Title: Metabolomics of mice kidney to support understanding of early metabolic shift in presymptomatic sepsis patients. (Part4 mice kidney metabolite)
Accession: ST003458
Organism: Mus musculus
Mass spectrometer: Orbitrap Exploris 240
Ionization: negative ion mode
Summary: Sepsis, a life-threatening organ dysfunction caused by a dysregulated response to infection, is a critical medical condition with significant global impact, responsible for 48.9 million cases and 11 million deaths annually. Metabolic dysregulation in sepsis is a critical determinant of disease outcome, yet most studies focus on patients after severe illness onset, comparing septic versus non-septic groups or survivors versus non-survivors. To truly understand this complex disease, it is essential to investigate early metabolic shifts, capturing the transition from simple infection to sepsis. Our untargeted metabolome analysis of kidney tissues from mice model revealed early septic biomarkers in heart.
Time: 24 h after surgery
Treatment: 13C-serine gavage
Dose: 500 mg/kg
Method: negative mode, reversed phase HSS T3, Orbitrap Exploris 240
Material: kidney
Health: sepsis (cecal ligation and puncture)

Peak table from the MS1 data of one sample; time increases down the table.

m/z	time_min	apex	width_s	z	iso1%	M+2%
439.032	2.65	1.8e5	3	1	39	-
256.894	2.65	1.6e5	6	-	-	-
312.911	2.65	1.5e5	5	1	10	34
288.120	2.65	1.4e5	4	1	19	-
208.910	2.65	1.3e5	6	-	-	-
385.891	2.65	1.3e5	6	1	22	-
250.905	2.65	1.0e5	6	-	-	-
220.936	2.65	9.3e4	7	-	-	-
243.062	2.66	1.1e5	5	-	-	-
244.004	2.66	9.9e4	6	-	-	-
116.929	2.68	2.1e5	4	-	-	-
91.912	2.71	9.4e4	10	-	-	-
148.879	2.72	9.8e4	12	-	-	-
100.934	2.73	3.6e5	4	-	-	-
293.885	2.73	1.1e5	10	-	-	-
265.890	2.73	1.0e5	10	-	-	-
303.913	2.74	9.6e4	10	-	-	-
275.918	2.74	9.5e4	10	-	-	-
180.900	2.79	1.3e5	71	-	-	-
100.934	2.82	5.6e5	4	-	-	-
116.929	2.82	2.8e5	11	-	-	-
173.926	2.82	1.5e5	5	-	-	-
119.908	2.82	1.0e5	4	-	-	-
68.996	2.85	7.0e5	4	-	-	-
291.920	2.87	2.7e5	5	1	8	-
310.932	2.87	2.2e5	5	1	7	40
285.931	2.87	1.6e5	5	1	10	-
365.942	2.87	1.4e5	5	-	-	-
323.903	2.87	1.4e5	5	-	-	-
325.900	2.87	1.3e5	5	1	13	37
290.136	2.92	1.0e5	5	1	13	-
308.162	2.97	1.2e5	6	1	17	-
116.929	3.02	2.7e5	9	-	-	-
260.125	3.03	1.9e5	6	1	11	-
344.031	3.07	9.8e4	5	-	-	-
68.996	3.08	5.4e5	24	-	-	-
239.903	3.09	1.1e5	71	-	-	-
332.031	3.10	4.7e5	4	1	12	-
322.003	3.10	4.7e5	4	1	11	29
311.974	3.10	4.0e5	4	1	10	63
286.026	3.10	1.1e5	5	-	-	-
275.997	3.10	8.8e4	5	-	-	-
116.929	3.14	2.9e5	4	-	-	-
100.934	3.15	5.5e5	3	-	-	-
317.937	3.19	1.9e5	5	1	12	68
116.929	3.20	3.2e5	11	-	-	-
209.834	3.20	2.1e5	42	-	-	-
304.145	3.28	1.9e5	5	1	10	-
248.904	3.28	9.4e4	56	-	-	-
187.874	3.29	2.0e5	42	-	-	-
219.863	3.29	1.9e5	43	-	-	-
265.890	3.29	1.1e5	43	-	-	-
143.884	3.29	9.3e4	55	-	-	-
100.934	3.34	6.9e5	2	-	-	-
205.840	3.34	5.9e5	42	1	2	105
129.936	3.34	3.7e5	7	-	-	-
163.847	3.34	2.4e5	42	-	-	-
161.850	3.34	2.3e5	42	-	-	-
144.923	3.34	1.8e5	4	-	-	-
129.867	3.34	1.6e5	42	-	-	-
173.926	3.34	1.5e5	4	-	-	-
238.875	3.34	1.4e5	42	-	-	-
119.908	3.34	1.2e5	3	-	-	-
85.947	3.34	1.1e5	15	-	-	-
123.878	3.34	1.0e5	55	-	-	-
213.873	3.36	1.2e5	42	-	-	-
68.996	3.37	4.4e5	6	-	-	-
249.091	3.38	1.6e5	6	1	12	7
173.987	3.39	9.6e4	5	-	-	-
116.929	3.42	2.8e5	8	-	-	-
153.913	3.42	1.6e5	55	-	-	-
336.859	3.45	1.3e5	84	1	14	45
223.902	3.46	1.3e5	55	-	-	-
511.793	3.48	1.5e5	69	-	-	-
163.941	3.49	2.1e5	57	-	-	-
307.856	3.49	1.4e5	69	-	-	-
656.715	3.49	1.0e5	37	-	-	-
244.130	3.51	2.8e5	5	1	10	-
203.104	3.56	1.7e5	5	1	10	-
318.016	3.57	1.5e5	5	1	14	-
297.958	3.57	1.3e5	4	-	-	-
307.987	3.57	1.1e5	4	1	9	34
236.930	3.57	1.0e5	88	-	-	-
299.955	3.57	9.0e4	4	-	-	-
91.912	3.57	8.8e4	55	-	-	-
102.934	3.58	9.0e4	11	-	-	-
179.936	3.61	1.6e5	70	-	-	-
189.871	3.61	1.4e5	43	-	-	-
133.907	3.64	1.1e5	56	-	-	-
303.913	3.64	1.0e5	54	-	-	-
100.934	3.66	6.7e5	3	-	-	-
116.929	3.66	3.1e5	11	-	-	-
101.941	3.66	1.7e5	64	-	-	-
119.908	3.66	1.1e5	5	-	-	-
233.931	3.70	1.4e5	70	-	-	-
227.894	3.71	6.9e5	56	-	-	-
134.047	3.71	1.0e5	5	-	-	-
199.899	3.72	2.1e5	54	-	-	-
293.885	3.72	1.2e5	54	-	-	-
275.919	3.72	1.0e5	54	-	-	-
197.902	3.75	5.6e5	56	-	-	-
465.787	3.76	1.2e5	57	-	-	-
165.005	3.79	2.8e5	4	1	7	-
247.962	3.80	1.4e5	4	-	-	-
237.934	3.80	1.3e5	3	-	-	-
389.002	3.82	1.1e5	8	-	-	-
276.018	3.84	6.4e5	5	1	8	6
265.989	3.84	3.9e5	5	1	8	29
284.026	3.84	2.2e5	4	1	11	6
255.960	3.84	1.4e5	4	-	-	-
377.151	3.84	9.9e4	4	-	-	-
373.076	3.84	8.9e4	4	-	-	-
231.020	3.86	6.7e5	5	1	4	-
491.194	3.86	6.2e5	3	1	24	4
316.109	3.86	6.1e5	4	1	15	-
445.188	3.86	4.6e5	3	1	21	-
474.092	3.86	3.9e5	5	1	19	-
350.070	3.86	3.8e5	4	1	15	36
428.086	3.86	3.4e5	5	1	21	-
433.948	3.86	2.8e5	5	1	22	-
358.103	3.86	2.5e5	4	1	14	-
559.181	3.86	1.3e5	4	1	29	-
306.080	3.86	1.2e5	4	1	13	29
266.978	3.86	1.1e5	7	-	-	-
273.015	3.86	1.0e5	5	-	-	-
681.971	3.86	1.0e5	5	1	40	-
222.988	3.86	9.5e4	4	-	-	-
377.089	3.86	9.4e4	4	-	-	-
256.949	3.86	9.3e4	8	-	-	-
130.087	3.86	8.8e4	5	-	-	-
576.283	3.86	8.7e4	3	-	-	-
264.981	3.87	3.2e5	7	-	-	-
220.991	3.87	2.4e5	5	-	-	-
254.952	3.87	1.6e5	8	-	-	-
321.015	3.87	1.5e5	5	1	13	-
162.839	3.88	2.1e5	9	-	-	-
160.842	3.88	2.0e5	11	-	-	-
126.881	3.88	1.3e5	9	-	-	-
596.882	3.88	1.2e5	8	1	33	-
342.997	3.89	2.3e5	8	-	-	-
332.968	3.90	9.8e4	8	-	-	-
219.845	3.93	1.5e5	8	-	-	-
221.842	3.93	1.0e5	8	-	-	-
205.840	3.94	5.1e5	8	-	-	-
163.847	3.94	2.0e5	8	-	-	-
161.850	3.94	2.0e5	8	-	-	-
209.834	3.94	1.6e5	8	-	-	-
173.926	3.94	1.3e5	8	-	-	-
144.923	3.94	1.2e5	8	1	11	-
91.912	3.94	9.7e4	10	-	-	-
229.874	3.95	1.5e5	17	-	-	-
153.913	3.95	1.4e5	8	-	-	-
189.871	3.95	1.1e5	8	-	-	-
199.899	3.96	1.7e5	9	-	-	-
230.115	3.96	1.3e5	6	-	-	-
197.902	3.98	5.1e5	8	-	-	-
207.837	3.98	4.9e5	8	-	-	-
100.934	3.98	4.4e5	6	-	-	-
129.936	3.98	2.7e5	8	-	-	-
187.874	3.98	1.8e5	8	-	-	-
123.902	3.98	1.8e5	77	-	-	-
223.902	3.98	1.3e5	8	-	-	-
238.875	3.98	1.2e5	8	-	-	-
293.885	3.98	1.1e5	7	-	-	-
133.907	3.98	1.0e5	10	-	-	-
213.873	3.98	9.6e4	8	-	-	-
275.919	3.98	9.4e4	8	-	-	-
303.913	3.98	9.2e4	8	-	-	-
265.890	3.98	9.2e4	7	-	-	-
511.792	3.99	1.1e5	17	1	27	-
465.787	3.99	9.7e4	10	-	-	-
348.859	4.01	1.9e5	91	-	-	-
101.941	4.01	1.6e5	28	-	-	-
275.044	4.03	3.9e5	5	-	-	-
331.078	4.03	2.4e5	5	1	13	-
353.060	4.03	2.1e5	6	1	23	-
304.869	4.03	2.1e5	95	-	-	-
606.944	4.03	1.4e5	6	1	25	8
265.015	4.03	1.4e5	6	-	-	-
143.935	4.03	1.4e5	77	-	-	-
399.065	4.03	1.3e5	6	-	-	-
241.083	4.04	2.8e5	4	-	-	-
494.217	4.04	2.8e5	5	1	19	-
444.011	4.04	2.3e5	5	1	26	-
521.382	4.04	2.0e5	4	1	23	-
336.235	4.04	1.9e5	4	-	-	-
370.195	4.04	1.6e5	4	-	-	-
448.212	4.04	1.5e5	4	1	19	-
231.054	4.04	1.3e5	4	-	-	-
283.077	4.04	1.2e5	5	-	-	-
277.041	4.04	1.1e5	5	-	-	-
370.162	4.04	9.3e4	4	-	-	-
187.109	4.05	4.5e5	4	1	8	-
379.218	4.05	4.1e5	4	-	-	-
286.081	4.05	3.7e5	4	1	7	8
276.052	4.05	2.4e5	4	-	-	-
162.839	4.05	2.3e5	7	-	-	-
160.842	4.05	2.2e5	8	-	-	-
425.224	4.05	2.1e5	4	-	-	-
126.881	4.05	1.3e5	8	-	-	-
